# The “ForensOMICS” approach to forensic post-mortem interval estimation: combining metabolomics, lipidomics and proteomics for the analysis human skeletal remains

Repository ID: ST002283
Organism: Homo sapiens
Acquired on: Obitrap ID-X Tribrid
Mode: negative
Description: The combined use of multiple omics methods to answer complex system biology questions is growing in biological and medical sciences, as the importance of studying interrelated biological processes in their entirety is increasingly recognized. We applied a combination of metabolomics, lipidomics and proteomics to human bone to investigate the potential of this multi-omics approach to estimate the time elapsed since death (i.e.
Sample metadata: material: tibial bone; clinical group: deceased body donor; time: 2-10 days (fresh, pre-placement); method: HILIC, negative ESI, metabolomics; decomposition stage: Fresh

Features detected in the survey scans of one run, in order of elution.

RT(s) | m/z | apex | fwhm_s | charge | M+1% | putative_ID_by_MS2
519 | 965.725 | 1.2e6 | 34 | - | - |
519 | 923.715 | 6.2e5 | 8 | 1 | 63 |
519 | 891.653 | 4.6e5 | 8 | 1 | 55 |
519 | 911.644 | 3.3e5 | 5 | 1 | 48 |
519 | 921.701 | 3.0e5 | 24 | 1 | 51 |
519 | 967.738 | 7.0e5 | 13 | 1 | 50 |
519 | 662.571 | 5.7e5 | 5 | 1 | 41 |
519 | 1178.774 | 2.6e5 | 5 | 1 | 68 |
519 | 653.545 | 1.5e5 | 5 | 1 | 38 |
520 | 636.555 | 9.9e5 | 5 | 1 | 43 | C39H74NO5-
520 | 937.692 | 3.0e5 | 23 | 1 | 58 |
520 | 626.526 | 1.8e5 | 6 | - | - |
520 | 1059.729 | 1.5e5 | 30 | 1 | 70 |
521 | 885.629 | 1.9e5 | 6 | 1 | 59 |
522 | 632.487 | 1.9e5 | 5 | 1 | 39 |
522 | 817.641 | 1.3e6 | 6 | 1 | 50 | SM 39:1;O2, C44H89N2O6P [M+HCOO]-
523 | 688.586 | 3.9e5 | 9 | 1 | 51 |
523 | 961.693 | 3.4e5 | 21 | - | - |
523 | 1152.758 | 3.1e5 | 5 | 1 | 71 | C59H110NO20-
524 | 987.709 | 4.5e5 | 23 | 1 | 69 |
526 | 951.740 | 3.5e5 | 19 | - | - |
526 | 919.688 | 2.0e5 | 7 | - | - |
528 | 975.746 | 2.1e6 | 8 | 1 | 63 |
528 | 963.709 | 7.6e5 | 24 | 1 | 60 |
528 | 945.699 | 1.0e6 | 6 | 1 | 57 |
528 | 989.725 | 8.4e5 | 22 | 1 | 65 |
528 | 947.714 | 7.4e5 | 28 | 1 | 55 |
528 | 708.612 | 3.1e5 | 5 | 1 | 54 |
528 | 962.696 | 2.3e5 | 26 | - | - |
528 | 514.891 | 2.2e5 | 31 | - | - |
528 | 1043.734 | 2.1e5 | 7 | 1 | 60 |
528 | 837.609 | 1.9e5 | 5 | 1 | 67 |
530 | 612.555 | 9.0e5 | 5 | 1 | 43 |
530 | 973.730 | 7.7e5 | 31 | 1 | 57 |
530 | 602.526 | 2.4e5 | 5 | 1 | 40 |
530 | 743.581 | 2.3e5 | 6 | 1 | 52 |
532 | 682.597 | 2.0e5 | 6 | 1 | 39 |
532 | 970.704 | 1.9e5 | 17 | - | - |
532 | 1016.722 | 1.1e6 | 5 | 1 | 56 | C55H102NO15-
532 | 1084.709 | 2.5e5 | 5 | 1 | 70 | C56H103NNaO17-
533 | 609.555 | 4.5e5 | 5 | 1 | 45 |
534 | 777.622 | 1.8e5 | 6 | 1 | 54 |
534 | 440.887 | 1.6e5 | 35 | - | - |
535 | 1058.695 | 1.7e5 | 5 | 1 | 58 |
535 | 990.712 | 8.2e5 | 4 | 1 | 54 |
538 | 624.555 | 4.8e5 | 4 | 1 | 44 | C38H74NO5-
538 | 971.715 | 8.2e5 | 18 | 1 | 68 |
538 | 987.629 | 5.7e5 | 5 | 1 | 51 |
538 | 915.630 | 2.4e5 | 5 | 1 | 60 |
539 | 857.672 | 2.3e7 | 5 | 1 | 53 | SM 42:2;O2, C47H93N2O6P [M+HCOO]-
539 | 925.659 | 3.2e6 | 5 | 1 | 56 |
539 | 993.646 | 7.7e5 | 5 | 1 | 51 |
539 | 847.644 | 6.2e5 | 5 | 1 | 57 |
539 | 797.648 | 4.1e5 | 5 | 1 | 51 |
539 | 1055.616 | 2.3e5 | 6 | 1 | 68 |
539 | 1061.633 | 2.3e5 | 6 | 1 | 71 |
540 | 676.586 | 3.2e5 | 6 | 1 | 44 |
540 | 1123.603 | 1.6e5 | 5 | - | - |
541 | 765.622 | 7.6e5 | 5 | 1 | 52 |
541 | 811.628 | 1.9e5 | 5 | 1 | 54 | C47H87O10-
542 | 743.581 | 5.8e5 | 8 | 1 | 53 |
542 | 831.657 | 1.5e7 | 5 | 1 | 53 |
542 | 821.628 | 4.0e5 | 5 | 1 | 53 |
542 | 961.614 | 3.7e5 | 6 | 1 | 59 |
542 | 771.632 | 2.6e5 | 6 | 1 | 61 |
543 | 899.644 | 2.1e6 | 5 | 1 | 52 |
543 | 967.630 | 4.6e5 | 6 | 1 | 58 |
543 | 883.687 | 2.0e5 | 6 | 1 | 62 |
543 | 1029.601 | 1.7e5 | 6 | 1 | 61 |
543 | 889.615 | 1.5e5 | 6 | 1 | 60 |
544 | 791.638 | 1.4e6 | 5 | 1 | 58 |
544 | 837.643 | 3.1e5 | 5 | 1 | 48 | C49H89O10-
544 | 1035.618 | 1.6e5 | 6 | 1 | 56 |
545 | 1009.751 | 2.4e5 | 19 | - | - |
546 | 925.731 | 5.3e5 | 8 | 1 | 59 |
546 | 639.518 | 2.7e5 | 5 | 1 | 48 |
546 | 774.485 | 2.1e5 | 66 | - | - |
548 | 951.746 | 3.5e6 | 6 | 1 | 58 |
548 | 1019.733 | 2.3e5 | 6 | 1 | 72 |
548 | 665.534 | 6.1e5 | 5 | 1 | 45 |
548 | 683.526 | 3.4e5 | 6 | 1 | 38 |
548 | 682.525 | 1.9e5 | 6 | - | - |
549 | 655.505 | 4.2e5 | 6 | 1 | 57 |
549 | 977.762 | 3.5e6 | 13 | 1 | 63 |
549 | 993.756 | 2.5e6 | 15 | 1 | 64 |
549 | 967.740 | 2.4e6 | 17 | 1 | 55 |
549 | 949.731 | 1.5e6 | 15 | 1 | 63 |
549 | 965.725 | 1.2e6 | 15 | 1 | 63 |
549 | 772.483 | 7.7e5 | 65 | 1 | 66 |
549 | 691.535 | 5.5e5 | 117 | - | - |
549 | 683.421 | 5.3e5 | 81 | 1 | 58 |
549 | 941.722 | 4.9e5 | 18 | 1 | 55 |
549 | 923.715 | 3.5e5 | 13 | 1 | 53 |
549 | 1015.740 | 3.4e5 | 38 | - | - |
549 | 939.708 | 3.2e5 | 13 | 1 | 53 |
549 | 983.732 | 2.9e5 | 18 | 1 | 62 |
549 | 920.709 | 2.7e5 | 19 | - | - |
549 | 1013.725 | 2.3e5 | 44 | 1 | 78 |
549 | 766.626 | 2.0e5 | 4 | - | - |
549 | 1010.754 | 1.7e5 | 22 | - | - |
550 | 991.740 | 1.1e6 | 22 | - | - |
550 | 709.541 | 3.5e5 | 6 | 1 | 47 |
550 | 1035.727 | 1.7e5 | 17 | - | - |
550 | 1061.744 | 1.8e5 | 15 | 1 | 64 |
551 | 867.653 | 1.7e5 | 6 | 1 | 61 |
552 | 975.746 | 1.2e6 | 22 | 1 | 62 |
552 | 854.669 | 6.5e5 | 5 | 1 | 59 | C49H92NO10-
552 | 998.734 | 2.1e5 | 41 | - | - |
554 | 860.690 | 5.2e5 | 5 | 1 | 30 |
554 | 997.730 | 3.6e5 | 44 | - | - |
554 | 1004.722 | 2.2e5 | 5 | 1 | 72 |
554 | 927.684 | 2.1e5 | 10 | - | - |
555 | 828.654 | 9.2e5 | 5 | 1 | 60 |
555 | 896.641 | 1.9e5 | 5 | 1 | 53 |
556 | 833.672 | 8.1e5 | 5 | 1 | 47 | SM 40:0;O2, C45H93N2O6P [M+HCOO]-
556 | 992.744 | 6.7e5 | 22 | - | - |
556 | 622.576 | 4.8e5 | 5 | 1 | 45 |
556 | 1045.749 | 2.5e5 | 14 | 1 | 70 |
556 | 901.664 | 1.7e5 | 6 | 1 | 57 | C47H95N2NaO10P-
559 | 638.571 | 4.8e6 | 5 | 1 | 45 |
559 | 628.542 | 9.3e5 | 5 | 1 | 40 |
559 | 707.592 | 7.2e5 | 6 | 1 | 40 |
559 | 871.688 | 2.9e5 | 5 | 1 | 54 |
559 | 804.579 | 2.6e5 | 6 | 1 | 52 |
559 | 706.558 | 2.0e5 | 5 | 1 | 36 |
559 | 729.613 | 1.5e5 | 5 | - | - |
559 | 690.602 | 9.1e6 | 5 | 1 | 48 | C43H80NO5-
559 | 680.573 | 1.9e6 | 5 | 1 | 52 |
559 | 758.589 | 3.9e5 | 6 | 1 | 47 | C44H81NNaO7-
559 | 674.607 | 1.8e5 | 5 | 1 | 59 |
560 | 1180.789 | 3.3e5 | 5 | 1 | 69 | C61H114NO20-
561 | 953.704 | 3.6e5 | 15 | 1 | 68 |
562 | 664.586 | 5.2e6 | 4 | 1 | 46 | C41H78NO5-
562 | 845.672 | 4.3e6 | 5 | 1 | 53 | SM 41:1;O2, C46H93N2O6P [M+HCOO]-
562 | 654.558 | 1.0e6 | 5 | 1 | 54 |
562 | 913.660 | 6.9e5 | 5 | 1 | 49 | C48H95N2NaO10P-
562 | 1017.754 | 2.2e5 | 30 | 1 | 50 |
562 | 732.574 | 2.1e5 | 4 | - | - | C42H79NNaO7-
562 | 981.646 | 2.0e5 | 4 | 1 | 54 |
562 | 733.579 | 1.7e5 | 10 | 1 | 36 |
565 | 981.755 | 1.8e5 | 18 | 1 | 66 |
567 | 452.921 | 1.7e5 | 32 | - | - |
567 | 508.874 | 1.6e5 | 31 | - | - |
568 | 527.445 | 9.2e6 | 5 | 1 | 39 | C35H59O3-
568 | 384.933 | 2.0e5 | 31 | - | - |
568 | 905.699 | 1.5e5 | 13 | 1 | 35 |
569 | 999.745 | 4.0e5 | 34 | 1 | 64 |
569 | 446.904 | 2.9e5 | 33 | - | - |
569 | 514.891 | 2.2e5 | 33 | - | - |
569 | 1007.772 | 4.0e5 | 17 | 1 | 71 |
570 | 903.689 | 6.2e5 | 10 | 1 | 59 |
570 | 893.662 | 1.9e5 | 10 | 1 | 63 |
571 | 1033.788 | 4.3e5 | 15 | 1 | 70 |
571 | 710.628 | 6.4e5 | 6 | 1 | 41 | C43H84NO6-
572 | 1018.737 | 1.2e6 | 5 | 1 | 64 | C55H104NO15-
572 | 1086.724 | 2.9e5 | 5 | 1 | 55 | C56H105NNaO17-
572 | 640.586 | 2.6e5 | 5 | 1 | 42 | C39H78NO5-
572 | 700.599 | 1.5e5 | 6 | 1 | 58 |
573 | 842.669 | 3.5e5 | 5 | 1 | 51 | C48H92NO10-
573 | 929.705 | 1.3e6 | 9 | 1 | 60 |
574 | 637.587 | 2.4e5 | 5 | 1 | 43 |
574 | 684.612 | 1.6e5 | 5 | 1 | 55 |
575 | 678.602 | 2.1e6 | 5 | 1 | 48 | C42H80NO5-
575 | 668.573 | 5.0e5 | 5 | 1 | 51 |
575 | 695.592 | 1.7e5 | 5 | 1 | 47 |
575 | 995.771 | 4.0e5 | 17 | - | - |
575 | 991.779 | 2.9e5 | 14 | - | - |
575 | 969.753 | 1.8e5 | 12 | 1 | 46 |
575 | 919.672 | 1.6e5 | 7 | - | - |
576 | 945.692 | 3.3e5 | 11 | 1 | 77 |
576 | 885.703 | 2.5e5 | 6 | 1 | 55 |
577 | 955.721 | 2.0e6 | 11 | 1 | 69 |
577 | 996.775 | 2.2e5 | 17 | 1 | 33 |
577 | 1017.793 | 3.2e5 | 15 | 1 | 62 |
577 | 642.558 | 3.0e5 | 5 | 1 | 41 |
578 | 652.586 | 1.6e6 | 5 | 1 | 45 |
578 | 992.782 | 1.9e5 | 13 | - | - |
579 | 995.662 | 4.8e5 | 6 | 1 | 58 |
579 | 953.760 | 2.3e5 | 8 | 1 | 58 |
579 | 917.647 | 1.6e5 | 7 | - | - |
580 | 927.675 | 2.1e6 | 6 | 1 | 57 | C49H97N2NaO10P-
580 | 849.659 | 4.4e5 | 6 | 1 | 51 |
580 | 989.645 | 3.8e5 | 6 | 1 | 63 |
580 | 859.688 | 1.5e7 | 6 | 1 | 54 |
581 | 799.663 | 2.8e5 | 6 | 1 | 54 |
581 | 979.777 | 6.1e5 | 14 | 1 | 66 |
581 | 1057.632 | 2.1e5 | 6 | 1 | 60 |
582 | 674.607 | 1.5e5 | 5 | 1 | 42 |
590 | 856.685 | 1.0e6 | 5 | 1 | 56 | C49H94NO10-
590 | 1001.759 | 2.2e5 | 51 | 1 | 58 |
590 | 846.656 | 1.6e5 | 4 | 1 | 68 |
590 | 924.672 | 1.5e5 | 5 | 1 | 60 |
592 | 692.617 | 3.2e7 | 5 | 1 | 49 | C43H82NO5-
592 | 682.589 | 5.1e6 | 5 | 1 | 48 |
592 | 676.623 | 2.5e6 | 5 | 1 | 45 |
592 | 709.607 | 1.6e6 | 5 | 1 | 48 |
592 | 760.605 | 1.5e6 | 5 | 1 | 45 |
592 | 806.592 | 4.2e5 | 4 | 1 | 67 |
592 | 731.628 | 2.6e5 | 5 | 1 | 62 |
592 | 786.626 | 1.6e5 | 5 | 1 | 39 |
